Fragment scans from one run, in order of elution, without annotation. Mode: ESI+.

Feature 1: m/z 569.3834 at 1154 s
129.101 124
159.093 137
177.115 58
197.126 59
201.123 196
228.172 68
229.119 343
229.155 999
230.123 59
230.160 295
242.151 166
302.183 61
326.254 61
328.223 127
341.254 71
342.205 228
352.172 56
440.321 68
455.809 56
456.326 58
470.260 76
555.386 81

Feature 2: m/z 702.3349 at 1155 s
101.071 85
102.055 63
120.082 151
136.074 90
159.090 96
215.132 90
217.134 354
218.134 96
229.121 65
245.128 663
246.132 138
249.127 179
259.103 65
263.137 69
277.120 145
329.147 177
374.174 130
387.147 71
426.203 999
427.204 293
541.322 73
573.262 71

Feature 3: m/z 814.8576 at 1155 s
118.091 59
129.111 59
182.084 65
215.140 68
229.154 999
230.156 232
276.134 59
329.230 59
344.144 59
356.209 62
360.099 59
361.134 68
374.136 59
385.162 68
432.279 59
443.244 65
585.272 65
609.302 59
614.269 65
698.787 74
812.328 80
814.852 107

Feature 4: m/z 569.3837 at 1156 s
129.102 52
201.124 121
213.158 36
227.174 52
228.172 40
229.117 232
229.155 999
230.157 180
231.161 46
242.150 129
312.154 41
328.221 45
339.170 39
342.203 105
355.235 42
357.177 35
439.324 35
440.325 46
456.317 67
470.264 50
551.355 55
555.395 70

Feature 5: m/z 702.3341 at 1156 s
120.078 71
129.102 81
215.138 63
217.133 398
218.141 77
242.149 75
245.129 546
246.132 110
249.122 108
259.106 61
263.135 122
277.120 167
325.187 99
329.148 167
342.202 85
356.159 136
374.176 97
408.192 57
419.678 55
426.203 999
427.205 211
503.228 55

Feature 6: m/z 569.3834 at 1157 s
120.078 61
129.102 89
159.091 72
197.128 56
201.125 180
227.173 93
229.119 327
229.155 999
230.125 72
230.154 159
242.147 121
328.226 57
341.221 52
342.203 119
359.225 57
397.252 83
440.323 114
455.314 65
456.313 67
470.260 110
555.384 64
556.403 52

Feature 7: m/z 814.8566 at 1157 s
132.108 58
229.155 999
230.159 214
231.158 110
263.143 60
287.120 58
315.243 63
328.217 66
344.188 55
345.159 63
393.247 69
481.211 60
491.314 55
507.230 69
559.286 55
562.309 55
599.347 55
633.292 63
643.271 60
702.739 55
811.807 63
814.847 63

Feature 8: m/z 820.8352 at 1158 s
129.125 84
136.077 84
229.154 999
230.157 260
231.156 73
232.170 84
294.132 84
304.166 92
321.133 88
329.264 100
333.197 92
361.126 88
410.243 77
428.175 73
438.252 77
443.273 77
443.717 119
449.165 80
541.178 80
612.309 73
688.342 77
690.299 73

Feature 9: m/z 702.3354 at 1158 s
120.082 255
166.054 88
217.135 370
227.103 94
227.188 96
228.140 94
229.119 91
229.158 104
245.127 783
246.134 250
249.121 205
263.142 146
277.119 180
329.146 88
330.152 190
341.217 107
356.157 226
358.211 91
374.167 99
426.201 999
427.208 317
428.204 91

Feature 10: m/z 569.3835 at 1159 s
118.090 54
129.102 64
166.084 75
201.123 181
215.105 52
227.173 127
228.172 90
229.118 243
229.154 999
230.157 189
231.168 61
242.150 116
327.235 62
328.225 76
340.260 69
341.266 65
342.202 163
440.328 62
455.305 78
456.324 83
470.259 112
555.387 75

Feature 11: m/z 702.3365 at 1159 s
120.080 130
185.161 148
201.118 144
215.140 122
217.134 574
219.135 126
229.119 144
229.148 133
245.129 581
246.127 126
249.125 374
267.141 133
277.118 344
329.149 429
356.159 196
357.166 141
359.233 118
374.168 181
375.171 126
426.201 999
427.206 333
555.353 133

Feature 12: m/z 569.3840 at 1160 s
120.080 35
129.102 104
159.090 45
201.123 267
229.116 286
229.154 999
230.158 132
242.150 77
328.226 55
339.170 40
340.254 54
341.255 38
342.203 96
343.199 44
352.165 37
355.231 42
440.323 63
455.304 46
456.318 77
470.268 57
555.383 61
556.391 41

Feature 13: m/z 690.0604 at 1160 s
129.102 86
132.982 54
182.084 54
215.140 999
216.139 154
217.120 64
227.175 270
228.141 54
243.133 70
251.121 57
301.152 57
326.156 93
411.697 54
484.757 64
485.256 61
556.783 73
576.302 54
585.320 59
585.791 59
586.321 54
627.336 64
684.852 57

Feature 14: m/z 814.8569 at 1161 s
86.096 93
110.072 77
116.082 81
166.092 81
212.005 105
213.153 89
228.180 93
229.155 999
230.155 112
263.139 85
297.158 85
307.145 85
367.013 97
403.229 93
499.212 93
505.177 81
532.271 85
533.266 85
535.293 81
586.301 81
615.281 97
813.346 89

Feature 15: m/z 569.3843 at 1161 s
120.079 34
129.103 32
201.123 240
213.162 35
225.122 37
229.119 332
229.155 999
230.121 47
230.157 179
242.149 110
243.153 34
312.149 36
327.236 64
328.227 86
329.237 33
340.259 37
341.257 50
342.201 126
440.322 80
456.315 137
470.262 58
555.384 74

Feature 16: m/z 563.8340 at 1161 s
118.087 638
159.090 355
166.092 373
173.130 813
187.112 283
197.129 566
201.121 590
225.127 445
263.135 301
294.145 397
302.171 710
303.171 379
312.155 999
351.696 541
352.164 463
352.200 355
379.234 759
397.245 777
398.250 253
407.226 698
408.234 319
425.236 343

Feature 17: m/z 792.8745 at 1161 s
185.053 28
201.130 20
229.118 30
229.155 999
230.158 117
231.167 24
301.109 20
314.142 22
328.225 20
455.176 22
472.199 42
501.185 45
546.287 29
559.234 72
560.257 21
572.221 62
584.231 22
585.227 25
643.259 33
699.244 33
756.340 23
774.370 21

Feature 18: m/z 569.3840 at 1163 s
129.103 32
159.094 24
201.123 186
202.125 23
229.117 306
229.155 999
230.122 42
230.157 133
242.151 88
243.151 23
327.241 44
328.221 59
340.261 35
341.254 28
342.202 77
355.231 24
389.759 44
440.322 74
455.307 38
456.315 59
470.263 79
555.384 36

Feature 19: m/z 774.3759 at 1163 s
120.081 93
158.044 134
185.131 95
203.139 100
231.059 250
273.072 290
274.176 91
298.141 75
370.091 110
388.098 999
389.103 75
455.175 95
473.187 452
474.196 125
483.177 97
501.181 914
502.186 268
503.183 117
572.219 493
573.225 207
574.221 81
643.252 159

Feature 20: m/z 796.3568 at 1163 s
136.077 120
200.101 166
229.154 999
230.157 293
279.134 104
298.135 93
342.215 96
347.164 120
351.985 100
370.686 89
388.092 108
389.100 104
400.221 100
426.191 93
427.230 96
459.204 120
471.226 93
541.236 100
559.265 116
572.213 112
586.311 96
699.232 220

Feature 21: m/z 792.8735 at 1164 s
135.873 83
215.142 80
229.155 999
230.156 201
243.136 114
267.127 80
312.146 108
330.211 87
370.193 80
403.153 87
429.118 94
473.187 156
501.180 284
502.182 83
541.234 90
572.224 302
573.224 194
585.213 80
605.299 90
643.262 354
644.254 173
775.379 90

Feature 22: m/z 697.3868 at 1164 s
159.093 100
173.127 114
199.182 327
215.139 999
216.142 199
227.177 238
228.172 164
229.156 103
286.172 103
320.161 132
343.197 103
344.185 139
359.230 181
401.248 96
417.701 92
426.199 427
470.252 114
485.251 121
507.786 92
553.251 92
555.348 103
629.215 92

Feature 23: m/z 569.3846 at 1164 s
129.103 37
201.123 156
229.118 270
229.155 999
230.120 28
230.157 113
231.161 25
242.149 94
243.153 27
327.236 25
328.221 69
340.256 27
342.203 93
359.230 24
389.760 35
440.320 63
441.326 32
455.309 31
455.814 33
456.315 52
470.260 78
555.383 66

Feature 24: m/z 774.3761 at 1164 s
158.043 312
201.126 100
203.066 77
203.137 86
231.060 233
273.068 149
274.068 79
274.177 74
316.150 89
369.249 70
388.099 999
389.099 340
455.180 100
473.187 361
474.196 131
501.184 722
502.182 312
503.184 82
572.220 558
573.218 235
574.220 70
643.252 110

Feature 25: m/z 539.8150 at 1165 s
118.088 251
120.081 521
166.089 142
189.122 230
212.106 213
267.132 347
297.125 128
297.154 999
298.156 149
313.188 124
317.187 120
325.150 592
326.155 174
376.145 248
410.239 156
438.234 290
439.233 138
453.241 280
454.254 159
478.205 145
524.288 149
525.284 227

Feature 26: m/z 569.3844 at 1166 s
129.102 41
183.147 30
201.123 160
214.157 27
217.137 34
229.118 228
229.155 999
230.122 27
230.159 113
242.151 74
327.237 24
328.224 58
342.203 95
343.204 39
389.762 26
399.269 25
440.322 67
455.308 24
456.318 65
470.262 59
471.263 31
555.386 49

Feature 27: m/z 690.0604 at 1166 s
150.043 44
166.084 44
186.128 53
199.181 125
211.143 39
215.139 999
216.141 172
217.143 61
227.173 110
244.126 53
263.142 69
301.145 61
314.169 50
319.184 45
344.187 77
371.215 58
400.233 44
428.254 39
456.242 78
484.761 42
585.312 50
601.263 50

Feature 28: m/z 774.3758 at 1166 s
115.086 135
129.104 154
143.082 157
158.044 98
203.065 93
203.139 149
231.059 210
273.069 181
316.148 93
360.102 125
370.078 93
388.098 999
389.108 229
455.179 88
473.188 646
474.195 157
479.235 88
501.183 970
502.188 165
572.218 776
573.225 162
574.224 90

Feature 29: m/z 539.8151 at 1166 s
118.086 418
120.081 273
129.100 151
143.119 151
166.086 125
189.122 357
212.103 154
229.159 174
243.139 148
263.136 163
267.133 439
297.155 999
297.193 165
325.152 920
326.151 171
376.155 285
410.240 180
438.232 436
453.243 334
477.215 136
523.216 415
524.286 189

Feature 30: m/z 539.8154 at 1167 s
118.087 177
120.079 437
129.103 133
166.086 284
189.124 237
212.103 153
247.110 101
249.119 107
267.135 391
297.155 840
299.164 133
300.184 113
325.150 999
325.186 290
326.153 127
376.151 388
381.719 107
438.237 240
453.248 194
507.244 116
523.216 243
524.282 185

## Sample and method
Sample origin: Homo sapiens
Instrument: maXis
Material: sputum
Clinical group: cystic fibrosis
Method: maXis instrument, HPLC
Project: CF sputum HPLC CF v non-CF maxis
Tags: Cystic Fibrosis
